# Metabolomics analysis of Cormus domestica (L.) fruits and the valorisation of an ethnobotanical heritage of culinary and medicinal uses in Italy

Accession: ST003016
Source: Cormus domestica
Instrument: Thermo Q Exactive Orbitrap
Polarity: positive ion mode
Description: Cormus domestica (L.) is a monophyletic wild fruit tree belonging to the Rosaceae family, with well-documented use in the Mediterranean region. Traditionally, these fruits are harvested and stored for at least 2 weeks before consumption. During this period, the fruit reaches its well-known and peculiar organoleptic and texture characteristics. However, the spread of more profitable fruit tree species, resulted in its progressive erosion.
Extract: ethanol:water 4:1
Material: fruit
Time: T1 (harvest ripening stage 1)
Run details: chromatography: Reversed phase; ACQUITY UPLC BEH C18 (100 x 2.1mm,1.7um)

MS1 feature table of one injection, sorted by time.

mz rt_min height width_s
675.4660 10.72 1.3e6 2
76.3148 10.72 1.1e6 2
70.8193 10.72 1.1e6 2
314.3048 10.72 1.0e6 2
135.1165 10.72 9.2e5 2
653.5206 10.72 9.1e5 2
75.0439 10.73 8.7e6 2
647.5025 10.73 5.6e6 2
247.2418 10.73 5.2e6 2
76.0639 10.73 4.5e6 2
582.5229 10.73 3.0e6 2
305.2790 10.73 2.9e6 2
325.3215 10.73 2.3e6 2
73.2394 10.73 2.2e6 2
226.2162 10.73 1.9e6 2
928.7731 10.73 1.8e6 2
723.1588 10.73 1.3e6 2
663.4754 10.73 1.1e6 2
519.4006 10.73 1.0e6 3
161.0958 10.73 9.5e5 3
441.8880 10.73 5.8e6 2
361.2347 10.73 5.6e6 2
440.2355 10.73 4.0e6 3
394.1927 10.73 4.0e6 3
589.4274 10.73 3.0e6 5
384.2045 10.73 2.5e6 2
484.3246 10.73 2.3e6 2
502.2061 10.73 2.1e6 3
383.2040 10.73 2.0e6 5
381.2072 10.73 1.6e6 3
301.6992 10.73 1.3e6 2
475.3750 10.73 1.3e6 2
170.1537 10.73 1.3e6 2
279.9894 10.73 1.1e6 2
284.5966 10.73 1.1e6 2
391.3411 10.73 1.0e6 5
386.1995 10.73 9.5e5 2
338.1987 10.73 9.4e5 3
301.2523 10.74 5.1e6 2
434.2183 10.74 4.3e6 3
341.3526 10.74 4.2e6 3
382.2791 10.74 3.4e6 3
356.2792 10.74 3.2e6 3
633.4540 10.74 2.0e6 6
362.2198 10.74 9.5e5 2
519.3436 10.74 1.6e6 2
545.4013 10.75 3.7e6 6
149.0230 10.75 1.6e6 5
447.3437 10.75 1.2e6 3
339.2888 10.76 3.8e6 2
357.2994 10.76 3.7e6 2
421.2532 10.76 2.4e6 2
634.5373 10.76 2.3e6 2
441.2519 10.76 2.0e6 2
313.2729 10.76 1.9e6 2
348.3101 10.76 1.9e6 2
447.2687 10.76 1.9e6 2
201.0367 10.76 1.2e6 187
660.5531 10.76 1.0e6 2
331.2840 10.76 3.1e6 2
415.2361 10.76 2.7e6 2
573.5322 10.76 1.9e6 2
141.9583 10.76 1.5e6 7
369.2399 10.76 1.1e6 2
354.2314 10.77 1.1e6 2
347.2554 10.79 1.9e6 4
319.1941 10.80 7.0e6 2
343.1607 10.80 4.8e6 2
365.1996 10.80 3.6e6 2
393.1982 10.80 3.3e6 2
351.2203 10.80 3.0e6 2
335.2428 10.80 2.6e6 2
335.1662 10.80 2.5e6 2
249.1846 10.80 5.4e6 2
387.1813 10.80 1.8e6 2
303.2292 10.80 1.7e6 2
347.1561 10.80 1.6e6 2
384.3103 10.80 1.4e6 2
361.2345 10.81 4.8e6 2
483.3802 10.81 2.9e6 2
356.2788 10.81 2.3e6 2
265.1796 10.81 1.1e6 2
308.2945 10.82 6.7e6 2
325.2710 10.82 3.5e6 2
357.2995 10.82 3.4e6 2
441.2518 10.82 3.1e6 2
374.3261 10.82 2.9e6 2
447.2687 10.82 2.8e6 2
395.2553 10.82 2.6e6 2
339.2888 10.82 1.4e6 2
369.2970 10.83 3.5e6 3
337.2709 10.83 1.1e6 3
292.2608 10.83 4.1e6 2
270.2788 10.83 3.5e6 2
466.5341 10.83 2.1e6 2
509.3597 10.84 1.4e6 2
228.1955 10.84 2.8e6 2
250.1775 10.84 2.4e6 2
408.3079 10.85 4.9e6 2
162.9915 10.86 9.8e5 8
524.3706 10.86 2.3e6 2
475.4118 10.86 1.8e6 3
546.3523 10.86 1.8e6 2
406.3286 10.89 1.9e6 3
377.2115 10.89 1.2e6 6
296.2946 10.89 7.2e6 2
305.2448 10.89 1.7e6 2
323.2553 10.90 2.8e6 2
507.2689 10.90 1.0e6 3
339.2867 10.91 1.0e6 2
408.3079 10.92 1.8e6 2
228.1955 10.92 1.3e6 2
250.1774 10.92 1.1e6 2
406.2524 10.92 1.1e6 2
379.3178 10.92 4.2e6 2
367.2815 10.93 1.4e6 3
351.2867 10.93 9.3e5 2
306.2764 10.94 3.9e6 2
417.3698 10.94 3.6e6 2
284.2945 10.94 3.5e6 2
149.0230 10.94 1.4e6 8
349.2710 10.95 2.0e6 2
413.3021 10.96 9.3e6 4
429.2760 10.96 1.3e6 4
408.3467 10.96 1.3e6 4
327.2204 10.97 2.5e6 2
625.5872 10.97 1.3e6 2
341.1999 10.97 1.3e6 2
447.3804 10.98 1.9e6 2
491.4066 10.98 9.4e5 5
467.2435 11.00 1.4e6 2
487.4117 11.00 9.5e5 2
424.3025 11.01 9.2e5 2
381.2972 11.01 2.3e6 2
508.5810 11.01 1.8e6 3
149.0229 11.02 5.1e6 1
367.2153 11.02 1.8e6 2
321.2097 11.02 1.4e6 2
353.2360 11.02 2.2e6 2
389.1968 11.02 9.1e5 2
819.5161 11.03 1.1e6 2
279.1588 11.03 6.8e6 2
422.3260 11.03 3.4e6 2
113.1322 11.03 1.7e6 2
507.2621 11.03 1.6e6 2
103.3152 11.03 1.5e6 2
478.3882 11.03 1.4e6 3
549.2402 11.03 1.3e6 2
491.2849 11.03 1.2e6 2
798.5868 11.03 1.2e6 2
89.2798 11.03 1.0e6 2
722.5682 11.03 1.0e6 2
89.2816 11.03 9.6e5 2
481.2531 11.04 9.1e6 2
464.3729 11.04 8.2e6 2
475.2360 11.04 5.3e6 2
121.0282 11.04 2.3e6 2
499.2025 11.04 2.2e6 2
167.0335 11.04 1.8e6 2
71.0855 11.04 1.3e6 2
410.2578 11.04 1.2e6 2
491.2086 11.04 1.1e6 2
466.3517 11.04 1.1e6 2
521.3595 11.04 1.3e6 3
87.0612 11.04 1.1e6 2
87.0628 11.04 1.0e6 2
503.1985 11.04 9.6e5 2
400.7741 11.04 9.4e5 1
439.3568 11.05 3.3e6 2
479.2339 11.05 2.1e6 2
402.3576 11.05 2.0e6 2
390.2889 11.05 1.1e6 1
400.2724 11.05 1.0e6 2
461.2844 11.05 7.7e6 2
409.2709 11.05 7.6e6 3
455.2674 11.05 6.6e6 2
430.3885 11.05 4.5e6 2
259.1902 11.05 3.9e6 2
432.3678 11.05 3.4e6 2
400.3413 11.05 2.1e6 2
147.0648 11.05 2.0e6 3
143.0700 11.05 1.7e6 2
439.2897 11.05 1.6e6 2
825.5689 11.05 1.4e6 2
98.3231 11.05 1.4e6 2
273.2058 11.05 1.3e6 2
101.0595 11.05 1.1e6 3
175.0962 11.05 1.1e6 2
444.4043 11.05 9.6e5 2
781.5429 11.07 2.1e6 2
737.5167 11.07 3.4e6 2
732.5614 11.07 1.1e6 2
693.4905 11.08 4.5e6 2
688.5353 11.08 1.6e6 2
649.4644 11.08 5.7e6 2
644.5093 11.08 1.4e6 2
561.4121 11.09 7.9e6 2
605.4382 11.09 7.6e6 2
517.3859 11.09 6.1e6 2
473.3595 11.09 2.6e6 2
